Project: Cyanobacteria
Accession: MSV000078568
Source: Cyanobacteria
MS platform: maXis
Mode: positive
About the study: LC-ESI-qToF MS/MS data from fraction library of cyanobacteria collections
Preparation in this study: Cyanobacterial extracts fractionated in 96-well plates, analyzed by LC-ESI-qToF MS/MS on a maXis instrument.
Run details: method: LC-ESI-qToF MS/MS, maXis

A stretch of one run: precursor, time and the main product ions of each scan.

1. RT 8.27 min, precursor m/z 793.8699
m/z: 666.347, 226.959, 667.364, 790.468, 791.545, 285.246, 355.074, 735.331, 301.182, 344.126, 664.340, 790.927, 294.998, 566.331
Int.: 1000, 524, 524, 435, 427, 419, 403, 379, 371, 363, 355, 347, 339, 331

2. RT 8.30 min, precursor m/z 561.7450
m/z: 449.288, 306.188, 559.396, 369.130, 207.092, 495.285, 458.260, 370.140, 191.112, 349.164, 253.177, 308.962, 315.219, 165.074
Int.: 1000, 901, 834, 817, 800, 800, 784, 750, 733, 733, 717, 717, 700, 683

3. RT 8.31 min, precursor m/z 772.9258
m/z: 650.378, 651.381, 755.495, 553.324, 756.494, 292.190, 268.093, 664.393, 373.215, 663.410, 286.105
Int.: 1000, 187, 103, 56, 45, 43, 40, 38, 34, 32, 32

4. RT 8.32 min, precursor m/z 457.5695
m/z: 184.895, 359.897, 199.116, 113.094, 412.272, 185.133, 288.917, 293.279, 455.270, 367.664, 401.261, 202.086, 212.242, 311.169
Int.: 1000, 934, 885, 869, 820, 787, 787, 754, 738, 672, 672, 656, 656, 656

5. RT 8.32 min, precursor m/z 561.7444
m/z: 431.254, 249.160, 238.882, 341.831, 255.083, 515.338, 245.078, 303.202, 426.097, 366.132, 123.908, 310.103, 312.301, 150.059
Int.: 1000, 907, 831, 831, 815, 815, 800, 800, 769, 739, 723, 723, 707, 692

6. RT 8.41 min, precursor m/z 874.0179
m/z: 445.287, 316.225, 156.100, 150.091, 530.341, 446.292, 760.514, 100.110, 317.226, 265.975, 190.129, 318.198, 845.569, 226.948
Int.: 1000, 693, 556, 473, 409, 361, 307, 291, 287, 268, 262, 249, 236, 233

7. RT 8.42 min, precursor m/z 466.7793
m/z: 406.240, 386.276, 242.289, 315.145, 386.330, 463.772, 219.133, 183.206, 407.240, 210.023, 244.291, 306.123, 182.117, 289.929
Int.: 1000, 673, 570, 542, 533, 514, 505, 495, 486, 468, 468, 468, 430, 430

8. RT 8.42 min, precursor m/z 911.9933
m/z: 265.963, 158.966, 845.199, 240.018, 387.027, 768.275, 251.158, 413.243, 488.237, 301.172, 505.101, 729.399, 409.263, 505.213
Int.: 1000, 911, 893, 875, 875, 857, 839, 839, 821, 786, 768, 768, 750, 750

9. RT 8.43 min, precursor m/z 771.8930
m/z: 650.372, 218.117, 755.501, 663.412, 573.333, 375.084, 430.914, 355.187, 266.197, 262.140, 380.347, 756.489, 241.099, 634.861
Int.: 1000, 234, 164, 147, 137, 133, 128, 124, 116, 112, 112, 109, 107, 103

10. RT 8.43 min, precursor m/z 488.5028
m/z: 131.040, 312.289, 376.285, 217.055, 414.704, 123.123, 117.056, 220.933, 435.808, 266.034, 486.302, 307.869, 430.243, 352.190
Int.: 1000, 953, 942, 744, 709, 639, 593, 569, 569, 546, 535, 512, 512, 500

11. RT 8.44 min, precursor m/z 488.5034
m/z: 354.300, 376.279, 485.287, 124.037, 377.284, 428.222, 150.084, 485.790, 312.290, 313.302, 238.259, 397.838, 416.180, 456.247
Int.: 1000, 474, 369, 263, 251, 239, 227, 227, 223, 204, 188, 184, 184, 180

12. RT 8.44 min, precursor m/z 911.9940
m/z: 668.302, 688.391, 712.402, 412.265, 282.153, 462.941, 158.964, 516.225, 453.233, 517.460, 673.889, 405.197, 441.275, 870.812
Int.: 1000, 855, 800, 782, 763, 763, 745, 745, 727, 727, 727, 709, 709, 709

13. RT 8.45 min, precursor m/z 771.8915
m/z: 650.378, 226.949, 498.899, 221.125, 756.493, 755.487, 596.118, 345.232, 769.534, 133.097, 727.514, 736.401, 199.105, 372.872
Int.: 1000, 506, 315, 255, 255, 243, 230, 217, 213, 200, 200, 200, 196, 196

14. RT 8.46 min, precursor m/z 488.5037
m/z: 355.298, 376.278, 354.302, 444.300, 469.142, 312.283, 425.259, 423.308, 485.279, 233.941, 110.103, 187.052, 196.095, 331.724
Int.: 1000, 859, 774, 613, 547, 538, 538, 500, 500, 472, 443, 443, 443, 443

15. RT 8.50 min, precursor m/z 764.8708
m/z: 636.358, 761.440, 762.449, 634.344, 637.358, 638.383, 539.295, 635.347, 449.288, 592.820, 389.247, 536.303, 318.195, 544.833
Int.: 1000, 947, 627, 426, 333, 229, 176, 159, 146, 139, 136, 136, 128, 128

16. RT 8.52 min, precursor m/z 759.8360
m/z: 632.331, 634.340, 636.361, 635.353, 633.338, 645.357, 757.505, 441.297, 331.204, 637.366, 276.156, 756.490, 411.143, 634.399
Int.: 1000, 938, 448, 408, 351, 290, 213, 210, 203, 198, 188, 188, 166, 166

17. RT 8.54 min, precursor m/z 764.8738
m/z: 761.444, 637.362, 762.435, 634.345, 636.363, 635.347, 288.922, 286.101, 637.421, 516.265, 453.310, 368.700, 270.987, 451.823
Int.: 1000, 585, 441, 433, 433, 218, 174, 162, 151, 149, 144, 141, 131, 128

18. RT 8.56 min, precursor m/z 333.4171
m/z: 265.963, 169.013, 234.738, 331.250, 285.194, 300.231, 331.218
Int.: 1000, 480, 402, 382, 353, 353, 284

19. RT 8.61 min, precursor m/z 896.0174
m/z: 893.525, 696.422, 694.408, 852.514, 322.177, 553.327, 695.412, 874.702, 325.067, 697.422, 467.252, 623.970, 823.525, 210.070
Int.: 1000, 80, 74, 59, 58, 58, 52, 51, 50, 50, 49, 46, 46, 45

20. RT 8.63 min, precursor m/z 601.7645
m/z: 171.104, 241.038, 90.977, 289.145, 424.252, 217.109, 183.091, 349.199, 552.274, 175.077, 456.789, 525.296, 563.446, 600.201
Int.: 1000, 927, 824, 750, 735, 706, 662, 632, 632, 603, 603, 603, 603, 603

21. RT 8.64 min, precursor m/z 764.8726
m/z: 761.439, 636.366, 634.342, 762.446, 635.350, 637.367, 276.158, 286.103, 760.451, 336.268, 226.955, 242.117, 590.511, 627.807
Int.: 1000, 930, 573, 573, 491, 358, 301, 272, 228, 187, 180, 180, 177, 168

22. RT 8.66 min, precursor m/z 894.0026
m/z: 694.409, 696.415, 695.413, 890.420, 552.325, 822.510, 483.281, 553.330, 382.197, 697.423, 356.266, 486.936, 321.108, 467.240
Int.: 1000, 698, 617, 517, 497, 443, 436, 436, 416, 416, 389, 389, 383, 369

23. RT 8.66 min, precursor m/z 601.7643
m/z: 467.827, 148.076, 365.309, 394.303, 480.229, 97.104, 415.212, 213.153, 173.080, 253.217, 374.189, 347.239, 335.247, 417.258
Int.: 1000, 983, 883, 883, 850, 800, 800, 717, 700, 683, 667, 650, 633, 617

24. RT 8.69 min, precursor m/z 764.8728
m/z: 761.442, 636.359, 637.370, 634.349, 762.448, 268.094, 635.348, 307.871, 646.324, 289.146, 476.231, 323.127, 633.335, 762.523
Int.: 1000, 514, 464, 441, 424, 218, 208, 140, 137, 128, 128, 126, 126, 126

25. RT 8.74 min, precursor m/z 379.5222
m/z: 377.321, 361.314, 193.113, 322.315, 191.188, 155.091, 225.112, 141.070, 277.234, 207.211, 235.162, 340.337, 107.084, 297.230
Int.: 1000, 931, 578, 503, 358, 335, 330, 324, 318, 300, 289, 289, 277, 277

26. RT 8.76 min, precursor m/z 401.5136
m/z: 399.327, 173.097, 191.106, 382.322, 381.312, 213.127, 174.101, 155.064, 175.109, 192.108, 399.205, 129.108, 147.083, 182.019
Int.: 1000, 684, 603, 387, 357, 289, 283, 259, 239, 209, 209, 205, 205, 195

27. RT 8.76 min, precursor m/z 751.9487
m/z: 401.297, 395.285, 413.291, 375.252, 414.297, 396.286, 683.437, 230.119, 299.188, 399.281, 409.101, 148.045, 181.051, 361.290
Int.: 1000, 707, 697, 303, 219, 203, 174, 161, 153, 150, 145, 142, 135, 135

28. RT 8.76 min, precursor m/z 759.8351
m/z: 401.300, 402.303, 632.329, 634.343, 633.332, 636.362
Int.: 1000, 276, 180, 83, 66, 66

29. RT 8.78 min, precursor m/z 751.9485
m/z: 401.298, 395.281, 413.292, 737.435, 431.299, 414.299, 287.193, 202.091, 749.392, 354.177, 749.456, 189.166, 313.281, 329.159
Int.: 1000, 751, 511, 181, 176, 143, 122, 112, 110, 108, 108, 106, 106, 106

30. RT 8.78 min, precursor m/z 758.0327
m/z: 401.301, 402.303, 632.328, 633.336, 634.347
Int.: 1000, 192, 103, 40, 39

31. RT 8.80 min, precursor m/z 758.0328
m/z: 401.300, 402.303, 632.335, 634.344, 633.332, 403.308, 635.351, 636.344, 737.458, 738.461, 268.094
Int.: 1000, 363, 257, 100, 92, 66, 52, 47, 41, 37, 35

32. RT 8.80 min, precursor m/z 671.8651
m/z: 401.293, 364.188, 332.408, 669.446, 401.339, 538.300, 667.644, 296.226, 109.099, 638.331, 193.083, 501.216, 635.544, 319.072
Int.: 1000, 647, 524, 476, 467, 467, 467, 429, 419, 419, 409, 409, 409, 400

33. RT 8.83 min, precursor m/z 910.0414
m/z: 696.415, 710.439, 837.524, 711.437, 469.273, 567.345, 226.954, 838.538, 451.252, 470.275, 467.130, 512.130, 596.366, 538.285
Int.: 1000, 918, 892, 779, 526, 418, 392, 382, 335, 325, 294, 294, 294, 289

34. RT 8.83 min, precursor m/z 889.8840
m/z: 734.349, 887.570, 735.355, 469.127, 456.203, 313.267, 316.230, 578.233, 308.089, 829.375, 459.305, 467.375, 466.537, 409.101
Int.: 1000, 834, 827, 772, 731, 593, 559, 545, 524, 517, 510, 503, 482, 469

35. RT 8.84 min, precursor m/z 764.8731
m/z: 636.366, 761.444, 762.451, 634.347, 637.366, 635.341, 638.377, 539.304, 411.313, 637.607, 524.242, 630.818, 511.351, 199.081
Int.: 1000, 788, 526, 376, 348, 319, 236, 204, 184, 170, 155, 155, 144, 141

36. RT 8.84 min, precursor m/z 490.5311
m/z: 418.283, 104.952, 226.057, 388.207, 473.101, 108.044, 294.127, 107.047, 179.020, 221.186, 430.361, 487.322, 404.242, 313.169
Int.: 1000, 855, 790, 758, 758, 742, 726, 677, 677, 677, 677, 677, 661, 645

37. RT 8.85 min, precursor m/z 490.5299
m/z: 485.345, 356.910, 232.128, 175.099, 151.079, 366.204, 376.051, 303.974, 271.120, 392.245, 300.077, 328.932, 345.319, 123.079
Int.: 1000, 657, 586, 545, 505, 505, 505, 495, 485, 485, 475, 475, 465, 455

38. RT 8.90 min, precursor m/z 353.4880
m/z: 321.310, 349.185, 129.092, 318.185, 331.300, 269.242, 336.248, 351.184, 349.312, 155.106, 156.074, 240.045, 205.188, 316.749
Int.: 1000, 981, 638, 619, 581, 553, 553, 553, 543, 524, 514, 514, 476, 467

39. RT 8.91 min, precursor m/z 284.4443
m/z: 281.170, 190.082, 243.162, 240.236, 265.169, 190.128, 122.102, 248.848
Int.: 1000, 809, 765, 618, 618, 559, 529, 515

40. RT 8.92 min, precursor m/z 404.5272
m/z: 402.242, 309.945, 313.144, 123.114, 163.109, 177.124, 362.819, 283.263, 284.265, 402.359, 187.014, 257.120, 311.004, 175.052
Int.: 1000, 551, 514, 458, 458, 420, 411, 392, 392, 392, 383, 374, 374, 364

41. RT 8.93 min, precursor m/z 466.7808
m/z: 242.279, 235.166, 200.057, 300.211, 383.179, 218.005, 223.099, 341.708, 163.111, 129.984, 218.958, 401.294, 326.156, 380.120
Int.: 1000, 570, 548, 538, 538, 484, 484, 484, 473, 462, 462, 452, 441, 409

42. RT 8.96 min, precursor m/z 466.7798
m/z: 405.315, 193.156, 282.307, 100.076, 281.038, 381.158, 197.122, 265.966, 365.231, 463.763, 233.282, 406.316, 417.415, 338.144
Int.: 1000, 967, 918, 885, 869, 869, 853, 853, 820, 820, 787, 771, 771, 754

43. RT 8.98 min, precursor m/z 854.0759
m/z: 404.313, 472.302, 405.316, 473.306, 406.317, 472.355, 469.289, 475.202, 426.296, 477.382, 469.923, 471.342, 785.649, 467.534
Int.: 1000, 370, 283, 78, 69, 48, 45, 42, 42, 42, 39, 36, 34, 32

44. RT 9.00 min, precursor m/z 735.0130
m/z: 404.312, 405.315, 353.302, 354.309, 246.123, 217.105, 399.888, 215.107, 625.311, 288.919, 429.377, 720.553, 245.072, 263.121
Int.: 1000, 281, 244, 100, 96, 85, 83, 80, 80, 79, 79, 77, 73, 71

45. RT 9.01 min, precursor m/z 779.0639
m/z: 397.327, 398.332, 773.854, 397.234, 775.467, 404.313, 333.972, 362.929, 342.144, 390.286, 214.131, 398.254, 650.337, 583.362
Int.: 1000, 194, 103, 99, 97, 95, 93, 91, 88, 88, 86, 86, 86, 84

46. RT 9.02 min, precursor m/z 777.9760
m/z: 397.329, 399.203, 404.309, 125.064, 775.402, 306.150, 409.102, 776.403, 441.892, 448.904, 460.285, 495.350, 731.725, 292.033
Int.: 1000, 326, 216, 200, 200, 174, 174, 171, 165, 165, 158, 158, 158, 155

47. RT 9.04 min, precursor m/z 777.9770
m/z: 775.462, 226.949, 650.331, 319.048, 691.765, 468.384, 348.116, 487.227, 261.182, 302.706, 143.012, 628.333, 524.200, 174.955
Int.: 1000, 934, 681, 660, 648, 605, 583, 583, 571, 561, 539, 528, 506, 495

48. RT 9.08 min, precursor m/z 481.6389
m/z: 443.269, 411.226, 177.109, 164.112, 465.538, 478.789, 368.352, 223.132, 441.353, 439.314, 283.006, 393.212, 441.299, 313.268
Int.: 1000, 858, 826, 810, 810, 810, 794, 778, 698, 667, 651, 651, 651, 635

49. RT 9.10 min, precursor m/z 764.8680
m/z: 761.443, 762.450, 636.363, 637.358, 760.421, 635.348, 638.370, 527.269, 634.346, 539.315, 633.323, 649.393, 346.186, 268.099
Int.: 1000, 722, 409, 271, 268, 251, 248, 233, 223, 213, 180, 163, 140, 138

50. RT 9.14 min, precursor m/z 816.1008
m/z: 485.359, 486.366, 487.364, 814.514, 270.980, 161.096, 355.237, 460.334, 382.302, 526.387, 595.264, 441.350, 592.147, 207.135
Int.: 1000, 380, 113, 70, 53, 52, 46, 46, 44, 43, 43, 41, 41, 39

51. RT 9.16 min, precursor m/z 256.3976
m/z: 207.178, 208.181, 231.974, 189.161, 214.119, 109.105, 161.963, 189.091, 238.254, 246.120, 248.050, 174.995, 239.252, 142.934
Int.: 1000, 845, 789, 676, 662, 648, 634, 606, 606, 606, 606, 591, 577, 521

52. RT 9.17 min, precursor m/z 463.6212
m/z: 445.367, 446.370, 343.332, 344.342, 427.354, 385.340, 133.097, 261.260, 185.133, 342.318, 357.275, 227.154, 287.205, 125.094
Int.: 1000, 317, 204, 197, 197, 182, 149, 142, 131, 118, 118, 112, 109, 107

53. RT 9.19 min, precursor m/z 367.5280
m/z: 145.101, 159.115, 147.113, 131.084, 157.101, 213.160, 161.132, 365.322, 297.254, 207.209, 255.218, 93.062, 134.107, 299.286
Int.: 1000, 728, 484, 451, 451, 364, 353, 342, 326, 310, 304, 288, 288, 288

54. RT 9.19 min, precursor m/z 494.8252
m/z: 455.129, 298.162, 204.091, 242.282, 492.553, 491.123, 188.063, 362.923, 491.445, 283.177, 466.188, 392.258, 453.347, 466.286
Int.: 1000, 849, 767, 753, 753, 726, 699, 699, 685, 644, 644, 617, 617, 617

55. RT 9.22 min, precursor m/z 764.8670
m/z: 761.441, 762.444, 636.360, 634.339, 637.363, 638.373, 286.104, 760.438, 347.068, 226.953, 277.158, 507.125, 651.330, 761.582
Int.: 1000, 558, 534, 355, 352, 243, 236, 223, 186, 182, 176, 172, 172, 172

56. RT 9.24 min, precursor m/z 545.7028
m/z: 276.931, 199.038, 540.846, 372.254, 536.487, 468.222, 497.192, 293.215, 530.292, 541.258, 216.104, 275.208, 529.363, 480.372
Int.: 1000, 853, 838, 823, 809, 764, 720, 706, 691, 691, 662, 662, 662, 647

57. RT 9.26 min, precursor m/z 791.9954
m/z: 701.367, 158.962, 226.948, 135.016, 183.155, 324.295, 271.118, 616.952, 485.373, 149.062, 158.112, 165.054, 454.267, 386.237
Int.: 1000, 884, 884, 731, 705, 679, 667, 667, 654, 641, 641, 641, 628, 615

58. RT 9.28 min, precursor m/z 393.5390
m/z: 283.077, 149.025, 391.169, 373.203, 391.251, 125.134, 252.046, 243.139, 185.134, 351.195, 376.300, 137.131, 319.697, 172.115
Int.: 1000, 924, 848, 833, 803, 788, 788, 757, 697, 697, 697, 667, 667, 651

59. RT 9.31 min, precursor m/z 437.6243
m/z: 379.208, 344.206, 277.177, 218.868, 245.061, 293.079, 196.038, 368.182, 435.218, 298.060, 189.127, 345.262, 419.366, 435.309
Int.: 1000, 979, 916, 895, 895, 895, 833, 833, 812, 750, 729, 729, 729, 729

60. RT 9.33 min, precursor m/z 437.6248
m/z: 277.174, 435.297, 419.369, 232.114, 320.848, 347.291, 179.029, 168.976, 286.984, 435.355, 148.039, 288.915, 388.270, 309.177
Int.: 1000, 973, 920, 707, 707, 667, 654, 640, 640, 640, 587, 587, 587, 573

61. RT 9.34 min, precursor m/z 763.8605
m/z: 761.447, 636.360, 760.433, 637.364, 635.351, 634.343, 268.096, 479.266, 390.056, 310.221, 632.327, 633.330, 276.161, 371.229
Int.: 1000, 606, 440, 404, 391, 366, 188, 175, 164, 161, 156, 156, 150, 150

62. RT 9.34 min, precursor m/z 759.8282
m/z: 636.356, 632.334, 634.349, 633.331, 637.365, 702.397, 270.104, 210.188, 659.409, 408.260, 399.213, 729.014, 371.234, 382.306
Int.: 1000, 696, 478, 409, 261, 191, 185, 181, 178, 165, 158, 158, 155, 155

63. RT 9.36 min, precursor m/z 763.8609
m/z: 761.443, 760.431, 636.361, 634.346, 635.344, 226.950, 759.427, 637.365, 539.313, 652.935, 507.421, 648.732, 286.104, 760.251
Int.: 1000, 365, 355, 288, 175, 154, 140, 120, 111, 92, 81, 81, 80, 80

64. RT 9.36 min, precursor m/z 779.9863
m/z: 136.075, 732.864, 777.555, 173.074, 336.917, 468.248, 421.221, 198.026, 483.350, 297.105, 339.218, 541.424, 777.539, 350.170
Int.: 1000, 983, 967, 933, 933, 900, 866, 850, 850, 833, 833, 833, 833, 783

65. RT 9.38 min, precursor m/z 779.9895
m/z: 226.948, 777.533, 778.405, 777.493, 269.155, 158.971, 243.930, 435.330, 231.211, 265.959, 621.864, 414.838, 678.804, 777.316
Int.: 1000, 648, 623, 492, 475, 467, 467, 443, 426, 426, 418, 410, 410, 410

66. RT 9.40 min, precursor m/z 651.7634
m/z: 649.466, 226.953, 370.187, 576.433, 404.000, 649.408, 264.039, 306.261, 620.940, 343.119, 370.221, 324.187, 622.344, 91.051
Int.: 1000, 600, 569, 446, 438, 438, 431, 415, 392, 384, 377, 369, 369, 361

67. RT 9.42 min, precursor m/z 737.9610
m/z: 363.252, 604.447, 361.208, 350.157, 133.081, 226.949, 379.315, 657.884, 149.078, 228.099, 565.158, 453.134, 476.306, 401.294
Int.: 1000, 951, 918, 902, 886, 886, 853, 853, 771, 755, 755, 738, 738, 722

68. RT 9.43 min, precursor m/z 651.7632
m/z: 649.456, 226.949, 370.183, 304.221, 290.210, 516.907, 586.855, 395.266, 336.233, 430.900, 264.265, 274.211, 382.834, 290.187
Int.: 1000, 714, 497, 405, 346, 346, 330, 297, 292, 276, 265, 265, 265, 259

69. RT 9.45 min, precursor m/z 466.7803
m/z: 463.786, 465.234, 332.951, 464.313, 214.256, 195.124, 109.100, 224.133, 281.165, 262.103, 407.319, 423.895, 464.968, 226.946
Int.: 1000, 740, 606, 441, 417, 401, 386, 386, 378, 370, 362, 362, 362, 338

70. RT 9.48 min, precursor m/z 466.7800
m/z: 242.283, 463.781, 433.750, 165.128, 208.035, 299.176, 197.091, 265.964, 158.972, 397.327, 226.956, 261.134, 464.561, 445.262
Int.: 1000, 753, 728, 704, 667, 617, 580, 580, 568, 568, 556, 531, 518, 506

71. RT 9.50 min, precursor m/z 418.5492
m/z: 372.294, 403.276, 349.181, 149.017, 416.362, 416.250, 401.339, 137.021, 154.035, 115.962, 147.115, 399.324, 239.146, 144.099
Int.: 1000, 486, 398, 354, 354, 337, 332, 326, 315, 304, 304, 287, 282, 276

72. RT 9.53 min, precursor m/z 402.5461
m/z: 355.208, 400.268, 231.074, 335.113, 340.345, 365.317, 399.158, 265.966, 357.834, 385.223, 158.963, 145.099, 362.209, 387.320
Int.: 1000, 945, 836, 800, 782, 764, 764, 745, 745, 745, 727, 709, 709, 545

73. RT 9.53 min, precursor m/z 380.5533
m/z: 305.282, 306.281, 264.135, 165.128, 195.112, 295.217, 363.333, 213.950, 246.147, 364.320, 209.045, 307.275, 165.153, 221.139
Int.: 1000, 387, 135, 114, 106, 106, 97, 91, 89, 89, 87, 87, 85, 85

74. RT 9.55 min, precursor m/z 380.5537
m/z: 305.283, 306.285, 363.324, 364.327, 287.275, 179.180, 137.095, 233.230, 167.187, 324.326, 139.094, 277.284, 308.319, 159.124
Int.: 1000, 331, 140, 67, 47, 45, 42, 41, 39, 39, 38, 37, 37, 36

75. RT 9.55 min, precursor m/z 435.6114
m/z: 417.434, 141.054, 232.975, 433.221, 151.091, 320.860, 390.981, 433.297, 190.919, 433.370, 252.885, 313.983, 220.022, 399.247
Int.: 1000, 982, 873, 837, 800, 800, 800, 746, 727, 709, 691, 691, 673, 673

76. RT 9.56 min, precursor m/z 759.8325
m/z: 632.329, 636.364, 634.349, 380.353, 635.352, 276.164, 385.232, 305.285, 268.092, 756.462, 757.495, 637.361, 402.330, 225.229
Int.: 1000, 821, 612, 388, 378, 316, 313, 265, 248, 230, 227, 223, 220, 199

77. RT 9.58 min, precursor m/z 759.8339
m/z: 632.335, 636.369, 634.341, 380.358, 633.331, 637.365, 268.092, 635.350, 646.353, 757.560, 233.124, 413.222, 123.043, 246.129
Int.: 1000, 939, 778, 415, 376, 367, 345, 323, 288, 280, 258, 253, 245, 245

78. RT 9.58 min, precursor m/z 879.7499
m/z: 471.106, 473.101, 472.111, 475.098, 288.038, 286.039, 172.114, 173.124, 474.109, 270.018, 226.952, 268.029, 227.953, 289.042
Int.: 1000, 793, 394, 219, 128, 121, 118, 117, 107, 105, 94, 94, 92, 80

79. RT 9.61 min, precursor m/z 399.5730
m/z: 381.354, 239.181, 159.115, 215.177, 382.351, 123.116, 143.088, 171.113, 253.195, 339.301, 100.071, 185.130, 201.083, 125.131
Int.: 1000, 510, 468, 447, 379, 342, 316, 310, 310, 310, 295, 295, 284, 274

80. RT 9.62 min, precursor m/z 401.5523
m/z: 399.363, 381.344, 159.116, 171.115, 382.352, 162.135, 339.310, 149.129, 137.129, 129.068, 297.262, 399.211, 145.099, 271.199
Int.: 1000, 990, 442, 406, 362, 291, 229, 211, 206, 190, 190, 188, 167, 167

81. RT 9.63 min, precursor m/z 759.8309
m/z: 632.326, 636.359, 634.345, 637.365, 537.277, 635.347, 633.329, 757.478, 674.492, 395.076, 758.045, 646.391, 356.910, 269.106
Int.: 1000, 984, 641, 399, 375, 278, 274, 254, 222, 214, 210, 206, 190, 186

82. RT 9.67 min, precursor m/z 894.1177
m/z: 226.952, 284.016, 447.928, 194.081, 109.064, 340.938, 283.056, 441.350, 722.489, 215.058, 574.368, 479.364, 392.234, 891.530
Int.: 1000, 707, 646, 634, 585, 573, 549, 549, 549, 537, 537, 512, 500, 500

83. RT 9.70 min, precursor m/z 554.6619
m/z: 551.359, 552.357, 543.378, 552.405, 485.347, 492.531, 232.126, 518.322, 155.179, 505.260, 367.318, 488.763, 100.999, 551.493
Int.: 1000, 914, 777, 411, 343, 343, 337, 332, 326, 326, 320, 309, 297, 286

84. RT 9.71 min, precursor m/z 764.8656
m/z: 636.357, 761.443, 637.361, 762.452, 634.343, 635.360, 492.891, 197.133, 368.327, 389.230, 697.042, 229.164, 699.445, 268.093
Int.: 1000, 846, 372, 355, 303, 214, 126, 117, 115, 115, 113, 111, 111, 109

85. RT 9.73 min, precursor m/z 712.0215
m/z: 367.319, 368.323, 369.320, 158.972, 442.883, 301.179, 186.134, 405.125, 255.169, 226.946, 309.198, 325.123, 462.167, 469.320
Int.: 1000, 234, 62, 49, 48, 46, 42, 41, 39, 38, 37, 37, 37, 37

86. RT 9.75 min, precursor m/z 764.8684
m/z: 636.363, 761.441, 637.368, 270.970, 635.352, 762.447, 647.375, 307.199, 538.314, 760.826, 251.187, 648.387, 413.222, 761.550
Int.: 1000, 747, 353, 340, 295, 249, 232, 228, 228, 228, 216, 212, 203, 203

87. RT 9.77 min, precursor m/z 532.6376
m/z: 529.320, 530.379, 530.333, 365.378, 210.121, 465.394, 144.076, 276.156, 529.806, 497.307, 495.243, 510.266, 486.311, 130.160
Int.: 1000, 599, 436, 424, 401, 372, 355, 326, 326, 320, 314, 308, 302, 296

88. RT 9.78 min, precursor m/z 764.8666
m/z: 636.363, 761.446, 762.454, 634.345, 374.168, 367.360, 565.300, 637.367, 367.204, 498.914, 220.945, 560.110, 459.280, 221.116
Int.: 1000, 792, 393, 295, 226, 220, 208, 208, 173, 167, 164, 164, 161, 155

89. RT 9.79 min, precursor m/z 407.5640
m/z: 405.317, 349.349, 172.117, 367.347, 405.257, 213.187, 191.181, 331.337, 227.208, 107.087, 329.240, 237.222, 312.294, 388.790
Int.: 1000, 983, 622, 605, 563, 546, 538, 521, 454, 412, 412, 403, 403, 403

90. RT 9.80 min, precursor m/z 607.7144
m/z: 304.225, 370.186, 274.212, 372.184, 371.184, 290.205, 132.992, 605.423, 336.150, 417.240, 604.913, 162.095, 401.934, 516.478
Int.: 1000, 846, 712, 712, 701, 670, 650, 639, 588, 588, 588, 577, 567, 567

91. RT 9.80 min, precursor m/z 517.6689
m/z: 438.278, 172.111, 207.132, 429.331, 498.323, 157.083, 289.191, 454.071, 475.101, 325.231, 106.928, 447.793, 318.208, 514.824
Int.: 1000, 683, 600, 588, 577, 565, 565, 565, 565, 553, 542, 542, 529, 529
